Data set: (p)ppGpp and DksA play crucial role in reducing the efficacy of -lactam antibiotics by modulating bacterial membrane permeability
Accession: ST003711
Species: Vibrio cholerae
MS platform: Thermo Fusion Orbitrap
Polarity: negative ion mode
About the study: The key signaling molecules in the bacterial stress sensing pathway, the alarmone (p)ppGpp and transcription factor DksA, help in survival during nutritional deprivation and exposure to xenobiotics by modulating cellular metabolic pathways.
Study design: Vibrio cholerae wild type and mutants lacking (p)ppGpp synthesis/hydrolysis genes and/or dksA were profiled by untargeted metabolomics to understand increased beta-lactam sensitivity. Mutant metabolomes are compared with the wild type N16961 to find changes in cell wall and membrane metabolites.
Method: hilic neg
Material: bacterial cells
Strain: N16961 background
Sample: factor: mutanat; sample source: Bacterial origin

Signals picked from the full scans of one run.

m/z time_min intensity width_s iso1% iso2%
338.989 7.79 1.9e4 108 - -
294.961 7.79 1.8e4 101 - -
434.865 7.79 1.4e4 35 - -
352.919 7.79 1.3e4 48 - -
416.899 7.79 1.2e4 32 - -
254.942 7.79 1.2e4 34 - -
436.862 7.79 7.3e3 51 - -
534.840 7.79 7.2e3 66 - -
298.932 7.79 6.2e3 27 - -
171.006 7.79 5.7e3 46 - -
478.912 7.79 5.6e3 12 - -
428.849 7.79 5.4e3 87 - -
630.736 7.79 5.1e3 12 - -
532.899 7.79 4.8e3 16 - -
535.085 7.79 4.7e3 30 - -
89.024 7.82 5.2e4 18 - -
88.040 7.82 1.5e4 126 - -
146.046 7.82 1.0e4 48 - -
328.875 7.82 7.1e3 62 - -
314.906 7.82 6.7e3 57 - -
400.868 7.82 6.4e3 32 - -
498.845 7.82 6.2e3 32 - -
590.802 7.82 5.5e3 34 - -
220.793 7.82 4.6e3 97 - -
132.868 7.85 8.8e3 145 - -
280.927 7.85 7.3e3 78 - -
410.820 7.85 6.8e3 37 - -
346.056 7.85 6.7e3 67 - -
556.803 7.85 5.0e3 25 - -
122.036 7.85 4.9e3 44 - -
112.040 7.85 4.8e3 32 - -
336.888 7.88 1.7e4 51 - -
178.843 7.88 1.6e4 211 - -
154.062 7.88 1.1e4 73 - -
312.844 7.88 8.7e3 48 - -
378.886 7.88 7.3e3 196 - -
314.841 7.88 7.1e3 50 - -
225.186 7.88 6.0e3 64 - -
362.931 7.88 5.5e3 27 - -
494.886 7.88 4.7e3 34 - -
134.895 7.91 3.7e4 554 - -
334.896 7.91 1.6e4 147 - -
212.874 7.91 8.3e3 142 - -
282.252 7.91 7.7e3 149 - -
614.845 7.91 7.1e3 39 - -
354.917 7.91 6.8e3 34 - -
606.775 7.91 6.5e3 14 - -
588.809 7.91 5.7e3 76 - -
185.155 7.91 5.5e3 27 - -
492.823 7.91 5.3e3 9 - -
141.092 7.91 5.1e3 237 - -
176.843 7.94 1.6e4 250 - -
458.910 7.94 1.2e4 43 - -
115.004 7.94 1.2e4 105 - -
556.887 7.94 1.1e4 43 - -
101.024 7.97 5.1e4 44 - -
183.103 7.97 5.2e3 73 - -
94.030 7.97 5.2e3 19 - -
473.218 8.00 8.8e3 170 - -
154.928 8.00 5.8e3 62 - -
120.057 8.00 4.7e3 27 - -
254.885 8.03 2.9e4 275 - -
180.840 8.03 1.2e4 39 - -
532.842 8.03 1.2e4 53 - -
259.023 8.03 1.0e4 66 - -
224.790 8.03 7.3e3 37 - -
435.270 8.03 4.7e3 34 - -
83.025 8.06 2.8e4 55 - -
194.947 8.06 1.2e4 129 - -
205.160 8.06 7.8e3 198 - -
257.240 8.06 5.4e3 62 - -
222.791 8.06 4.8e3 27 - -
318.864 8.09 9.3e3 80 - -
346.846 8.09 7.9e3 92 - -
508.798 8.09 6.7e3 19 - -
412.818 8.09 5.8e3 50 - -
139.051 8.09 5.6e3 14 - -
426.022 8.09 5.6e3 58 - -
117.955 8.09 5.0e3 23 - -
376.823 8.09 4.6e3 14 - -
169.087 8.09 4.6e3 34 - -
135.895 8.12 6.5e3 119 - -
330.872 8.12 5.5e3 73 - -
118.969 8.15 3.8e4 87 - -
152.035 8.15 1.8e4 266 - -
368.893 8.15 1.6e4 480 - -
191.020 8.15 1.5e4 60 - -
256.882 8.15 1.2e4 106 - -
170.902 8.15 8.7e3 156 - -
412.883 8.15 7.3e3 80 - -
510.795 8.15 6.6e3 39 - -
111.009 8.15 5.3e3 239 - -
248.174 8.15 4.7e3 30 - -
108.902 8.21 4.3e4 34 - -
514.876 8.21 6.3e3 87 - -
248.869 8.21 5.7e3 242 - -
630.820 8.21 5.5e3 120 - -
530.850 8.21 5.5e3 25 - -
157.052 8.21 5.5e3 28 - -
270.916 8.24 1.2e4 498 - -
143.915 8.24 6.4e3 81 - -
486.815 8.24 4.9e3 25 - -
352.862 8.27 2.4e4 445 - -
187.010 8.27 6.4e3 399 - -
388.838 8.27 5.8e3 66 - -
264.914 8.27 5.8e3 108 - -
596.822 8.27 5.7e3 51 - -
622.749 8.27 5.4e3 76 - -
382.887 8.27 4.9e3 64 - -
98.967 8.30 5.2e4 48 - -
310.851 8.30 1.4e4 113 - -
510.860 8.30 6.1e3 122 - -
426.852 8.30 5.7e3 62 - -
306.770 8.30 5.7e3 21 - -
290.861 8.30 5.6e3 103 - -
322.802 8.30 4.7e3 25 - -
134.047 8.33 3.8e4 55 - -
230.840 8.33 1.0e4 161 - -
108.021 8.33 5.9e3 21 - -
107.025 8.33 5.8e3 44 - -
134.865 8.33 5.1e3 97 - -
116.959 8.35 9.0e3 19 - -
269.249 8.35 7.1e3 195 - -
608.772 8.35 4.8e3 55 - -
584.793 8.35 4.6e3 18 - -
646.793 8.38 7.3e3 32 - -
490.831 8.38 6.1e3 57 - -
132.020 8.38 5.1e3 43 - -
572.777 8.38 5.0e3 73 - -
352.213 8.38 4.8e3 41 - -
435.270 8.38 4.8e3 19 - -
98.967 8.41 5.2e4 12 - -
131.082 8.41 1.7e4 23 - -
180.840 8.41 9.7e3 19 - -
450.896 8.41 7.9e3 67 - -
306.835 8.41 6.0e3 106 - -
670.838 8.41 4.8e3 18 - -
272.913 8.44 6.5e3 331 - -
354.859 8.47 1.2e4 226 - -
129.019 8.47 5.0e3 182 - -
125.899 8.47 5.0e3 85 - -
178.840 8.50 1.2e4 175 - -
442.826 8.50 6.9e3 165 - -
270.216 8.50 4.7e3 71 - -
376.945 8.50 4.6e3 35 - -
108.902 8.53 4.4e4 14 - -
243.075 8.53 2.9e4 12 - -
227.101 8.53 1.6e4 14 - -
219.031 8.53 1.4e4 14 - -
246.050 8.53 1.3e4 11 - -
203.057 8.53 1.2e4 11 - -
232.976 8.53 1.1e4 142 - -
330.815 8.53 9.2e3 289 - -
245.055 8.53 5.5e3 9 - -
173.118 8.53 4.8e3 27 - -
101.024 8.56 4.5e4 34 - -
312.849 8.56 5.9e3 195 - -
241.217 8.59 1.2e4 280 - -
408.828 8.59 8.8e3 119 - -
452.836 8.59 8.7e3 142 - -
213.186 8.59 6.0e3 159 - -
173.104 8.62 4.9e4 12 - -
434.266 8.62 1.4e4 142 - -
574.840 8.62 4.7e3 21 - -
191.108 8.65 6.9e3 156 - -
450.839 8.68 1.3e4 480 - -
432.873 8.68 8.5e3 308 - -
236.971 8.68 5.5e3 120 - -
154.947 8.68 5.4e3 180 - -
180.840 8.71 8.7e3 35 - -
378.904 8.71 6.7e3 87 - -
484.758 8.71 4.8e3 25 - -
654.864 8.71 4.7e3 25 - -
127.001 8.77 5.2e4 34 - -
129.092 8.77 1.4e4 596 - -
330.880 8.77 6.9e3 112 - -
122.036 8.77 6.8e3 34 - -
312.933 8.77 5.6e3 34 - -
211.134 8.77 4.8e3 89 - -
98.967 8.80 5.2e4 19 - -
670.838 8.83 4.6e3 28 - -
158.127 8.86 4.9e3 27 - -
336.971 8.86 4.6e3 32 - -
246.872 8.89 8.1e3 73 - -
232.837 8.89 7.4e3 96 - -
428.857 8.89 5.6e3 166 - -
384.784 8.89 5.4e3 12 - -
153.030 8.89 5.1e3 135 - -
173.082 8.89 4.9e3 35 - -
338.893 8.89 4.7e3 43 - -
312.927 8.89 4.7e3 161 - -
376.906 8.92 2.3e4 479 - -
91.030 8.92 1.5e4 166 - -
572.861 8.92 9.0e3 371 - -
113.061 8.92 5.8e3 129 - -
514.819 8.92 5.8e3 166 - -
140.035 8.92 4.7e3 44 - -
134.047 8.97 3.4e4 7 - -
648.791 8.97 5.9e3 83 - -
215.033 8.97 5.0e3 99 - -
